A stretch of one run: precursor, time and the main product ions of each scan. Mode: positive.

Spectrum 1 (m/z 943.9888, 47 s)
mz,intensity
943.9985,1.000
445.1276,0.500
817.5955,0.476
679.5957,0.437
831.5874,0.421
742.9598,0.325
817.8740,0.310
835.7834,0.294
824.7678,0.270
867.8975,0.270
882.0281,0.262
719.0952,0.254
866.0244,0.246
713.8803,0.206
874.7457,0.206
654.7437,0.190
720.8929,0.182
913.5497,0.182

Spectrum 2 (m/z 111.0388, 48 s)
mz,intensity
79.0171,1.000
87.0044,0.880
91.0256,0.880
96.0066,0.733
99.0098,0.600
100.8780,0.373

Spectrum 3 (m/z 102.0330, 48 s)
mz,intensity
88.0232,1.000
97.0270,0.537
100.0332,0.284
91.0237,0.237
79.0259,0.082
97.9858,0.043

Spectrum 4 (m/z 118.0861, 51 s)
mz,intensity
118.0867,1.000
117.8057,0.033

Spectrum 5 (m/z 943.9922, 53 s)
mz,intensity
944.0004,1.000
676.8826,0.476
745.7691,0.365
623.9072,0.359
791.6503,0.352
412.9040,0.324
890.2775,0.324
910.6976,0.324
460.9780,0.317
486.6761,0.297
726.8083,0.283
741.6001,0.276
842.8327,0.276
640.9903,0.269
793.7941,0.262
784.7240,0.248
931.6951,0.234
784.0726,0.221

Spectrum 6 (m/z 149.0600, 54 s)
mz,intensity
132.0017,1.000
105.0435,0.956
132.1068,0.824
96.0337,0.794
97.9898,0.529

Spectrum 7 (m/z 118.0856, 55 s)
mz,intensity
118.0847,1.000
118.0064,0.155
117.8358,0.031
117.8725,0.028

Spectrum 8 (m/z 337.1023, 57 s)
mz,intensity
337.1059,1.000
319.2893,0.558
254.9611,0.429
215.8956,0.374
151.0973,0.301
233.9144,0.301
335.2150,0.301
300.1216,0.270
335.1276,0.270
220.0575,0.264
229.0809,0.233
270.7755,0.233
313.1581,0.227
300.8832,0.153
269.0184,0.141
240.0042,0.110
220.9520,0.104

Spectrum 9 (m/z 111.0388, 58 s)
mz,intensity
108.0166,1.000
102.0295,0.879
106.0340,0.879
79.0189,0.864
100.0332,0.788
99.0108,0.773
87.0026,0.697
106.1016,0.242

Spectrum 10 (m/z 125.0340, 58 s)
mz,intensity
107.0785,1.000
88.9531,0.622
105.9337,0.585

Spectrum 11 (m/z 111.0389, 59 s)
mz,intensity
79.0171,1.000
87.0026,0.982
97.0239,0.893

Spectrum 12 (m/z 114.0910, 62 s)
mz,intensity
114.0935,1.000
90.9478,0.289
95.1900,0.172
103.6058,0.078

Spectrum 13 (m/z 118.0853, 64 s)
mz,intensity
118.0852,1.000
116.9677,0.376
117.9609,0.237
118.3564,0.108
118.1791,0.072

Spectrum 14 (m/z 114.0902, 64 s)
mz,intensity
114.0918,1.000
108.5337,0.054

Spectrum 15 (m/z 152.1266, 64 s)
mz,intensity
117.0904,1.000
135.1027,0.911
152.1271,0.418
135.1263,0.348
89.0643,0.328
109.0251,0.303
136.1056,0.303
139.0131,0.249
118.0409,0.219

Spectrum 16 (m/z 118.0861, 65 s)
mz,intensity
118.0849,1.000
98.9564,0.272

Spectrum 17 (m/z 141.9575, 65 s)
mz,intensity
117.9663,1.000
125.0627,0.969
97.0670,0.734

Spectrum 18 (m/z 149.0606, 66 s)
mz,intensity
114.0385,1.000
87.0286,0.714
128.0528,0.649
129.9563,0.597
88.9606,0.559
132.1045,0.390
132.0177,0.221

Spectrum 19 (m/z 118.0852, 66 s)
mz,intensity
118.0855,1.000
107.5192,0.248

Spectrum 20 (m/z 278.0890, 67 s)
mz,intensity
237.0637,1.000
234.1363,0.500
171.0281,0.430
157.0502,0.387
219.0522,0.387
233.1292,0.380
206.8865,0.366
205.1032,0.359
238.9335,0.359
204.0973,0.352
207.0381,0.338
221.7919,0.331
241.7782,0.331
216.0591,0.303
274.9129,0.296
203.0867,0.289
115.0065,0.275
233.0455,0.239

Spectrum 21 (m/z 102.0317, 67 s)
mz,intensity
88.0210,1.000
100.0332,0.712
81.0105,0.678
97.0239,0.655
92.9590,0.609
79.0206,0.517

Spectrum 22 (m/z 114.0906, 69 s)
mz,intensity
114.0922,1.000
114.1118,0.360
113.0218,0.275
114.2764,0.045

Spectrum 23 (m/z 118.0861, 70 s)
mz,intensity
118.0862,1.000
89.0318,0.019

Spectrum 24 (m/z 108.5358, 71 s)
mz,intensity
98.5105,1.000
87.0026,0.492

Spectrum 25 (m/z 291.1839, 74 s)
mz,intensity
157.0826,1.000
85.1012,0.359
275.2533,0.271
141.9798,0.267
161.0577,0.221
158.0795,0.172
250.9328,0.164
156.8197,0.130
264.9125,0.111
179.0669,0.084
161.9850,0.061
131.9514,0.023

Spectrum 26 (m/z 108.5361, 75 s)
mz,intensity
90.9479,1.000
88.0236,0.647

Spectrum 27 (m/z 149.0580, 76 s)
mz,intensity
126.0563,1.000
105.0410,0.987
96.0327,0.974
149.0540,0.769
81.9419,0.628
88.9362,0.628
132.0018,0.539

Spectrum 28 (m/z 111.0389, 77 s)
mz,intensity
87.0034,1.000
91.0232,0.646
79.0154,0.615
105.0170,0.600
88.0209,0.539
99.0132,0.516
97.0299,0.408
82.0211,0.192
98.8695,0.108

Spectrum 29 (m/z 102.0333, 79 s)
mz,intensity
88.0213,1.000
79.0179,0.869
80.0240,0.435
78.9358,0.387
97.0278,0.322
79.0330,0.315

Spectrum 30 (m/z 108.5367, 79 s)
mz,intensity
96.0083,1.000
105.0149,0.944
90.9521,0.889
100.1346,0.431

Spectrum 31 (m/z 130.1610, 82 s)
mz,intensity
99.5129,1.000
108.5171,0.739
113.9641,0.487
130.1602,0.478

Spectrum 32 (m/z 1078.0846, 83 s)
mz,intensity
157.0838,1.000
156.9742,0.142
412.0681,0.116
158.0889,0.112
136.0430,0.109
159.0558,0.096
411.8825,0.096
922.0232,0.084
81.9257,0.073
800.9514,0.059
974.6993,0.057
189.0535,0.055
157.9121,0.041
993.1261,0.039
154.0932,0.037
1031.6847,0.030
1034.6177,0.028
656.8255,0.025

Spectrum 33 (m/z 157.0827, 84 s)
mz,intensity
157.0827,1.000
134.0263,0.220
109.8884,0.206
109.9363,0.206
111.0459,0.161
116.0001,0.144
125.0050,0.119
100.9879,0.096
102.0938,0.071

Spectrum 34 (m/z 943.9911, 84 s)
mz,intensity
943.9926,1.000
430.8904,0.313
674.7794,0.301
549.8493,0.294
672.7772,0.294
479.0403,0.258
922.0204,0.245
595.8174,0.233
820.0758,0.215
565.8604,0.203
599.0731,0.196
764.0674,0.178
905.8270,0.153
882.3884,0.147
929.3788,0.141
168.8475,0.037
632.6476,0.037

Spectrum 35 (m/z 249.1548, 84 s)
mz,intensity
139.0507,1.000
176.0630,0.775
219.9779,0.775
112.0454,0.761
190.1074,0.732
206.1124,0.634
224.9355,0.578
232.0725,0.549
216.0212,0.535
204.0796,0.521
208.9994,0.465
105.0313,0.338

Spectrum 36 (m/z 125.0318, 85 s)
mz,intensity
125.0316,1.000
76.0640,0.728
107.0703,0.514
97.0318,0.472

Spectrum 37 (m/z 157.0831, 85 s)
mz,intensity
157.0833,1.000
142.9860,0.188
107.0436,0.131
138.0305,0.119
138.9827,0.119
139.9594,0.084
125.0005,0.077
116.9763,0.047

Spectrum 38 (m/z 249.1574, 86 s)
mz,intensity
249.1547,1.000
171.0191,0.600
221.1824,0.443
232.0784,0.383
117.0881,0.339
233.0729,0.313
129.8475,0.304
173.1210,0.287
230.2256,0.270
214.9122,0.252

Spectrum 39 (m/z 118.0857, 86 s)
mz,intensity
118.0868,1.000
94.0626,0.179

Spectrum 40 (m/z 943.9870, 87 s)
mz,intensity
943.9858,1.000
380.8700,0.166
488.9330,0.163
645.0888,0.140
935.6436,0.137
666.8652,0.129
631.9926,0.117
659.2991,0.117
869.9952,0.109
576.9134,0.103
940.4293,0.071
674.7068,0.069
678.8702,0.066
688.6326,0.051
910.3977,0.017

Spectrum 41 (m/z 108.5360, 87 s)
mz,intensity
96.0142,1.000
99.1365,0.727
86.0042,0.697
99.8722,0.530

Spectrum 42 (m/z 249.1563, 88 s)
mz,intensity
249.1549,1.000
203.0726,0.289
208.1553,0.258
129.0536,0.222
83.0886,0.218
84.9583,0.213
233.1002,0.196

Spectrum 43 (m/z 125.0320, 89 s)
mz,intensity
125.0297,1.000
125.0939,0.562
125.0716,0.454
125.0005,0.400

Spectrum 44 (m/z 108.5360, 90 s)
mz,intensity
98.5120,1.000
97.5161,0.415
87.0007,0.341

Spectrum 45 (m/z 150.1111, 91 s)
mz,intensity
150.1128,1.000
132.1114,0.440
89.0618,0.380
132.0063,0.304
135.0963,0.299
146.0282,0.234

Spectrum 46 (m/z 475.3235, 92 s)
mz,intensity
249.1576,1.000
159.0884,0.291
237.0565,0.291
337.8223,0.277
184.9026,0.267
353.7880,0.252
250.1556,0.248
251.1218,0.194
365.0416,0.121

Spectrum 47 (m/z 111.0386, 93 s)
mz,intensity
87.0044,1.000
79.0135,0.524
99.0138,0.508
97.0298,0.373

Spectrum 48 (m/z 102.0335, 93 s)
mz,intensity
88.0243,1.000

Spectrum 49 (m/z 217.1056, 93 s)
mz,intensity
217.1048,1.000
192.9802,0.465
183.1388,0.413
199.1482,0.413
95.0872,0.342
193.0709,0.335
108.9608,0.323
183.1012,0.277
201.1817,0.271
162.0180,0.168
181.1186,0.135

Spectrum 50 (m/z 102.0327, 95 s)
mz,intensity
88.0205,1.000
102.0355,0.646
91.0237,0.517
97.0274,0.517
84.9546,0.284
88.9212,0.103

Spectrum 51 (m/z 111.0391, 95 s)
mz,intensity
99.0125,1.000
88.0217,0.692
97.0259,0.649
100.0133,0.632
79.0190,0.624
100.0312,0.530
96.0103,0.461
101.0199,0.308

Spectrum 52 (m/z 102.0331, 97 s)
mz,intensity
88.0225,1.000
79.0182,0.474
97.0259,0.421
91.0257,0.290
100.0452,0.092

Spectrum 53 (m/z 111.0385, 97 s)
mz,intensity
98.5111,1.000
107.5192,0.778
97.0318,0.582
89.5089,0.475
99.0079,0.459
98.5752,0.295
99.5249,0.262
89.5861,0.213
87.6361,0.082
98.6107,0.066

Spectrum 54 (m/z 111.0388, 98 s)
mz,intensity
87.0031,1.000
97.0298,0.679
91.0256,0.325
108.0166,0.321
96.0219,0.302
82.0211,0.297
102.0334,0.297
88.0199,0.288
99.0131,0.288
90.9460,0.245
111.0417,0.236
88.1169,0.198
98.0449,0.141
98.9762,0.118
99.1167,0.094
99.8821,0.094
87.9826,0.061

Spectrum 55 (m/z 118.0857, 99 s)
mz,intensity
118.0851,1.000
100.0272,0.411

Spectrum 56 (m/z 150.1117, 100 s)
mz,intensity
150.1121,1.000
91.0085,0.428
91.0540,0.428
132.0039,0.414
90.9725,0.398

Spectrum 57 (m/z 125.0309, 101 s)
mz,intensity
97.0082,1.000
88.9492,0.417
125.0293,0.333
121.9541,0.125

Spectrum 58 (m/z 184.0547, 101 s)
mz,intensity
159.9690,1.000
141.9606,0.688
140.0228,0.565
155.0695,0.533
121.1016,0.524
122.0112,0.508
125.0293,0.418
142.9588,0.418
143.9599,0.410
139.9852,0.385
97.9681,0.377
116.9698,0.369
148.9786,0.369
113.9620,0.279
125.9803,0.279
119.0820,0.262
156.1358,0.262
165.0891,0.115

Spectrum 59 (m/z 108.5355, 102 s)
mz,intensity
98.5096,1.000
89.5065,0.597
88.5073,0.496
98.5455,0.302
77.4888,0.043

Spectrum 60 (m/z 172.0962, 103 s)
mz,intensity
172.0980,1.000
170.0455,0.466
153.0953,0.453
145.0784,0.432
155.1066,0.419
144.9635,0.412
126.9976,0.406
97.0689,0.385
135.1101,0.318
95.1046,0.304
157.1834,0.297
95.0852,0.291
127.9853,0.270
148.9980,0.257

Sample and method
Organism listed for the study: Homo sapiens
Acquired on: maXis
Material: personal beauty product
Method: UPLC-Q-TOF maXis positive mode
Project: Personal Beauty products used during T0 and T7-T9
